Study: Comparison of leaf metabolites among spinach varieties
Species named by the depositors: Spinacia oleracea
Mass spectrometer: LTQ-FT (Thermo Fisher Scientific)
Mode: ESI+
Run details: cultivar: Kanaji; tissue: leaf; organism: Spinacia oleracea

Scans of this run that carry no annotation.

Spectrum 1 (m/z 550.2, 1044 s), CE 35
BEGIN PEAKS
mz:532.2 int:80
mz:531.4 int:54
mz:515.0 int:24
mz:514.0 int:29
mz:509.1 int:66
mz:506.1 int:28
mz:476.3 int:43
mz:466.7 int:25
mz:464.8 int:49
mz:463.7 int:100
mz:444.3 int:23
mz:422.7 int:48
mz:419.5 int:28
mz:416.6 int:30
mz:403.3 int:30
mz:388.0 int:70
mz:386.9 int:25
mz:356.2 int:22
mz:346.4 int:29
mz:320.3 int:26
mz:288.3 int:39
mz:229.0 int:52
END PEAKS

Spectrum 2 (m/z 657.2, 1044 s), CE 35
BEGIN PEAKS
mz:494.9 int:47
mz:441.2 int:14
mz:333.0 int:100
END PEAKS

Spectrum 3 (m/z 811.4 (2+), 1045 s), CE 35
BEGIN PEAKS
mz:1222.6 int:12
mz:1221.7 int:3
mz:1166.6 int:5
mz:1165.5 int:18
mz:1164.7 int:14
mz:1066.4 int:9
mz:1065.3 int:7
mz:995.5 int:5
mz:802.1 int:3
mz:793.6 int:9
mz:789.3 int:4
mz:788.4 int:28
mz:737.4 int:44
mz:736.7 int:100
mz:727.7 int:7
mz:722.9 int:19
mz:681.0 int:16
mz:680.2 int:54
mz:666.4 int:23
mz:308.3 int:3
END PEAKS

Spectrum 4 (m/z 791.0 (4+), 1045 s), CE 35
BEGIN PEAKS
mz:1010.9 int:15
mz:1006.6 int:9
mz:1005.5 int:10
mz:1001.2 int:12
mz:1000.3 int:20
mz:994.2 int:8
mz:983.6 int:7
mz:963.9 int:37
mz:957.8 int:8
mz:951.9 int:14
mz:951.2 int:15
mz:775.4 int:100
mz:772.6 int:10
mz:771.4 int:7
mz:770.7 int:19
mz:769.0 int:8
mz:768.2 int:8
mz:764.4 int:8
mz:763.4 int:8
mz:761.3 int:7
mz:756.8 int:9
mz:749.1 int:7
END PEAKS

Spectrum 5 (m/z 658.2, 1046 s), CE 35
BEGIN PEAKS
mz:640.1 int:4
mz:496.0 int:79
mz:494.9 int:23
mz:482.1 int:3
mz:442.2 int:20
mz:441.3 int:19
mz:334.2 int:100
mz:333.2 int:91
END PEAKS

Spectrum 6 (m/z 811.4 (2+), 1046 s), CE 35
BEGIN PEAKS
mz:1222.6 int:8
mz:1221.8 int:5
mz:1166.6 int:6
mz:1165.6 int:19
mz:1164.7 int:13
mz:1066.5 int:8
mz:1065.5 int:6
mz:995.4 int:5
mz:994.4 int:4
mz:793.6 int:9
mz:788.5 int:28
mz:737.4 int:34
mz:736.7 int:100
mz:728.2 int:9
mz:722.9 int:22
mz:680.9 int:21
mz:680.2 int:53
mz:671.5 int:4
mz:667.0 int:5
mz:666.2 int:15
mz:308.2 int:4
END PEAKS

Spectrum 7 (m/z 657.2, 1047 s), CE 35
BEGIN PEAKS
mz:495.0 int:59
mz:441.2 int:16
mz:333.2 int:100
END PEAKS

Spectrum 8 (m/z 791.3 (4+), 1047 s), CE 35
BEGIN PEAKS
mz:1020.3 int:9
mz:1010.7 int:34
mz:1007.0 int:16
mz:1005.9 int:13
mz:1001.0 int:26
mz:1000.3 int:25
mz:994.6 int:13
mz:979.5 int:14
mz:964.6 int:10
mz:963.6 int:39
mz:958.6 int:10
mz:951.3 int:32
mz:936.6 int:11
mz:780.1 int:14
mz:775.4 int:100
mz:772.8 int:18
mz:771.3 int:30
mz:770.6 int:18
mz:766.8 int:10
mz:756.7 int:13
mz:755.1 int:10
mz:746.7 int:16
END PEAKS

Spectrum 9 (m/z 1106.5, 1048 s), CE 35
BEGIN PEAKS
mz:1083.3 int:45
mz:1080.7 int:30
mz:1079.9 int:38
mz:1079.2 int:21
mz:1077.7 int:100
mz:1076.7 int:16
mz:1074.1 int:45
mz:1071.3 int:20
mz:1046.0 int:15
mz:1025.9 int:16
mz:981.6 int:39
mz:980.6 int:72
mz:939.0 int:15
mz:866.6 int:24
mz:798.0 int:41
mz:755.4 int:40
mz:740.5 int:22
mz:598.4 int:42
mz:597.8 int:90
mz:491.5 int:15
mz:490.9 int:44
mz:481.9 int:15
END PEAKS

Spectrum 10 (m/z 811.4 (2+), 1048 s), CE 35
BEGIN PEAKS
mz:1222.5 int:9
mz:1166.5 int:7
mz:1165.5 int:17
mz:1164.5 int:9
mz:1066.5 int:6
mz:1065.4 int:8
mz:793.7 int:11
mz:788.5 int:24
mz:737.6 int:25
mz:736.8 int:100
mz:728.0 int:5
mz:723.0 int:16
mz:681.3 int:5
mz:680.3 int:78
mz:666.9 int:5
mz:666.1 int:13
END PEAKS

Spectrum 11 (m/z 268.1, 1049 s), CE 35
BEGIN PEAKS
mz:249.9 int:72
mz:222.1 int:100
END PEAKS

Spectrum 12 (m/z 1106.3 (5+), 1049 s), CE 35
BEGIN PEAKS
mz:1967.1 int:10
mz:1898.9 int:8
mz:1479.0 int:7
mz:1478.2 int:33
mz:1472.3 int:8
mz:1445.6 int:49
mz:1444.9 int:46
mz:1439.3 int:13
mz:1354.2 int:100
mz:1353.5 int:25
mz:1350.0 int:12
mz:1349.3 int:11
mz:1347.2 int:10
mz:1321.8 int:13
mz:1318.2 int:12
mz:1311.6 int:9
mz:1286.6 int:8
mz:1083.4 int:14
mz:1080.0 int:12
mz:1077.6 int:10
mz:1074.0 int:9
mz:598.0 int:15
END PEAKS
